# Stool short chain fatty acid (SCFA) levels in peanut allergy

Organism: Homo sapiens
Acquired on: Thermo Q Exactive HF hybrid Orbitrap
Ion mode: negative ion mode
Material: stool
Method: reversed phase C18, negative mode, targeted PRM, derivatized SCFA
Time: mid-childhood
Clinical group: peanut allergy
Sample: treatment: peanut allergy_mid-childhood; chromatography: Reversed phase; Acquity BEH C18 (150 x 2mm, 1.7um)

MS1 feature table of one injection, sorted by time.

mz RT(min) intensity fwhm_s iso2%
285.2067 10.39 7.9e3 5 -
180.8986 10.39 7.5e3 8 -
369.9051 10.39 7.0e3 17 -
236.8570 10.39 6.5e3 2 -
174.9960 10.39 1.5e4 6 -
199.1331 10.39 9.8e3 5 -
187.9408 10.39 6.5e3 10 -
392.8692 10.40 7.3e3 12 -
393.8932 10.40 6.1e3 3 -
365.8885 10.40 6.9e3 3 -
341.1953 10.41 9.1e3 9 -
377.1399 10.41 8.5e3 11 -
271.1911 10.41 8.1e3 7 -
151.0388 10.41 6.0e3 7 -
244.1630 10.42 8.0e3 3 -
394.8914 10.42 7.9e3 5 -
159.9807 10.42 6.6e3 4 -
327.2171 10.43 1.1e4 7 -
265.1417 10.43 6.7e3 3 -
196.9460 10.44 1.2e4 34 -
312.9348 10.44 6.3e3 6 -
259.9089 10.44 6.2e3 12 -
397.2225 10.44 1.5e4 3 -
283.1548 10.44 9.8e3 5 -
311.1492 10.44 8.5e3 4 -
297.0619 10.45 2.4e4 8 -
221.0812 10.45 2.3e4 4 -
447.1266 10.45 1.1e4 3 -
351.2173 10.45 1.0e4 4 -
400.9088 10.45 8.1e3 32 -
168.9191 10.45 7.4e3 5 -
162.0185 10.45 6.4e3 3 -
385.1687 10.45 2.4e4 6 -
299.1858 10.45 2.2e4 7 -
218.9336 10.45 1.1e4 26 -
397.1156 10.45 1.0e4 3 -
283.1369 10.46 9.0e3 4 -
283.0853 10.46 6.6e3 8 -
252.8830 10.46 6.4e3 10 -
336.8555 10.47 7.1e3 7 -
342.8724 10.47 6.6e3 9 -
379.2333 10.47 6.1e3 6 -
471.2416 10.47 2.2e4 3 -
297.2464 10.47 1.2e4 5 -
283.1184 10.47 9.1e3 3 -
216.8530 10.47 7.1e3 8 -
174.9140 10.48 1.6e4 8 -
287.2226 10.48 1.5e4 4 -
323.1496 10.48 8.6e3 3 -
403.8779 10.48 6.7e3 6 -
201.0760 10.48 6.3e3 5 -
159.9379 10.48 6.0e3 4 -
299.1282 10.48 1.6e4 4 -
313.1749 10.48 9.7e3 7 -
367.1461 10.48 7.9e3 3 -
394.8913 10.48 7.4e3 19 -
287.1498 10.48 6.2e3 3 -
329.0886 10.48 8.0e3 3 -
450.1176 10.49 6.5e3 2 -
359.1707 10.49 2.2e4 4 -
327.1434 10.50 2.2e4 7 -
349.1652 10.50 9.9e3 4 -
154.9950 10.50 6.1e3 4 -
320.8706 10.50 7.4e3 8 -
196.9430 10.50 7.2e3 13 -
339.9082 10.50 6.2e3 6 -
243.9555 10.51 7.1e3 13 -
257.1754 10.51 9.0e3 7 -
430.9278 10.51 8.5e3 3 -
329.2329 10.51 6.9e3 4 -
342.9470 10.51 6.4e3 12 -
253.9031 10.52 7.5e3 19 -
426.8477 10.52 6.7e3 4 -
383.1062 10.52 7.8e3 4 -
430.8600 10.52 7.0e3 14 -
439.1767 10.52 7.0e3 2 -
319.8886 10.52 6.7e3 4 -
437.1248 10.52 6.7e3 2 -
461.1225 10.53 1.3e4 6 -
223.9013 10.53 8.3e3 24 -
444.8906 10.53 7.1e3 14 -
219.9493 10.53 6.7e3 3 -
171.0264 10.53 8.3e3 40 -
455.1056 10.54 6.7e3 3 -
312.8358 10.54 6.1e3 2 -
370.1407 10.54 1.1e4 9 -
377.1400 10.54 1.0e4 5 -
187.8726 10.54 6.3e3 5 -
439.0934 10.55 1.6e4 3 -
174.9142 10.55 1.4e4 2 -
413.0726 10.55 8.2e3 2 -
399.1373 10.55 7.4e3 3 -
369.9051 10.55 6.8e3 9 -
246.1634 10.55 6.1e3 2 -
453.0652 10.55 1.1e4 2 -
221.9021 10.55 9.8e3 86 -
337.2016 10.55 8.2e3 2 -
197.9222 10.55 6.1e3 9 -
457.1837 10.56 9.9e3 3 -
244.9849 10.56 6.5e3 8 -
443.1053 10.56 2.6e4 4 -
215.1645 10.56 1.6e4 4 -
174.9963 10.56 1.4e4 6 -
162.9113 10.56 8.2e3 21 -
247.8896 10.56 6.9e3 6 -
398.1249 10.57 2.0e4 3 -
369.1736 10.57 1.7e4 12 -
224.8823 10.57 8.8e3 41 -
283.1369 10.57 8.7e3 2 -
430.9277 10.57 6.2e3 4 -
290.1969 10.58 1.6e4 8 -
201.0760 10.59 6.6e3 5 -
250.1192 10.59 2.8e4 3 -
372.1751 10.59 1.1e4 4 -
320.8705 10.59 7.5e3 6 -
178.8143 10.59 7.1e3 8 -
267.1434 10.59 7.0e3 8 -
252.8827 10.59 6.5e3 2 -
297.1164 10.59 9.3e3 8 -
267.1057 10.60 1.3e4 25 -
458.8612 10.60 6.7e3 2 -
299.1595 10.60 2.7e4 8 -
305.1180 10.60 2.6e4 3 -
168.9191 10.60 7.6e3 10 -
297.2412 10.61 9.1e3 1 -
341.0945 10.61 8.2e3 2 -
199.0966 10.61 8.1e3 4 -
315.8328 10.61 6.5e3 10 -
286.9694 10.61 6.3e3 3 -
413.0585 10.61 9.8e3 3 -
325.2852 10.61 8.3e3 2 -
493.2237 10.61 8.0e3 2 -
309.8561 10.61 6.6e3 17 -
397.2225 10.62 2.4e4 3 -
341.0591 10.62 1.5e4 4 -
297.0467 10.62 1.4e4 3 -
430.8599 10.62 8.2e3 4 -
296.1864 10.62 7.5e3 3 -
419.0754 10.62 2.2e4 4 -
315.0574 10.62 1.4e4 3 -
368.0780 10.62 1.2e4 5 -
254.9052 10.62 6.8e3 6 -
287.2224 10.63 8.4e3 2 -
312.9348 10.63 6.6e3 3 -
216.8530 10.63 6.7e3 1 -
279.1056 10.63 6.5e3 11 -
331.1545 10.63 6.3e3 2 -
197.8070 10.63 6.1e3 2 -
339.1808 10.64 2.8e4 3 -
329.2328 10.64 1.0e4 3 -
210.0635 10.64 6.6e3 3 -
379.1193 10.64 1.1e4 5 -
263.8890 10.64 7.8e3 19 -
377.2724 10.64 7.3e3 4 -
371.1021 10.65 2.6e4 3 -
325.2895 10.65 1.7e4 3 -
174.9964 10.65 1.5e4 2 -
409.1320 10.65 1.4e4 3 -
294.9846 10.65 8.4e3 39 -
181.0155 10.65 8.4e3 7 -
439.0904 10.65 7.6e3 3 -
461.1225 10.65 7.4e3 3 -
320.0803 10.65 2.3e4 3 -
235.9904 10.65 8.0e3 9 -
450.1229 10.65 7.8e3 3 -
325.9006 10.65 7.7e3 15 -
277.9061 10.65 6.1e3 5 -
445.1434 10.66 1.1e4 9 -
322.0774 10.66 7.0e3 3 -
213.1488 10.66 8.8e3 4 -
345.1469 10.67 7.7e3 3 -
377.1577 10.67 2.3e4 4 -
388.8780 10.67 9.3e3 29 -
288.9530 10.67 8.4e3 29 -
215.0917 10.68 8.0e3 20 -
283.0855 10.68 6.5e3 2 -
341.1952 10.68 8.3e3 7 -
377.1399 10.68 7.8e3 5 -
305.9173 10.68 7.6e3 6 -
271.1912 10.69 8.1e3 5 -
297.2413 10.69 8.5e3 4 -
239.1282 10.69 6.8e3 7 -
381.1350 10.70 2.5e4 5 -
279.1056 10.70 6.1e3 6 -
325.1113 10.70 6.1e3 4 -
357.1550 10.70 1.9e4 3 -
266.9942 10.70 6.8e3 4 -
367.9060 10.70 6.5e3 2 -
218.0564 10.71 1.2e4 3 -
321.1526 10.71 6.7e3 13 -
215.0091 10.71 2.0e4 4 -
255.1506 10.71 1.6e4 3 -
187.9409 10.71 6.6e3 4 -
197.9222 10.71 6.5e3 4 -
342.9471 10.72 6.4e3 2 -
218.9336 10.72 7.6e3 2 -
371.1237 10.72 6.6e3 5 -
187.0602 10.72 6.3e3 3 -
292.9865 10.72 6.2e3 5 -
477.1536 10.73 1.6e4 4 -
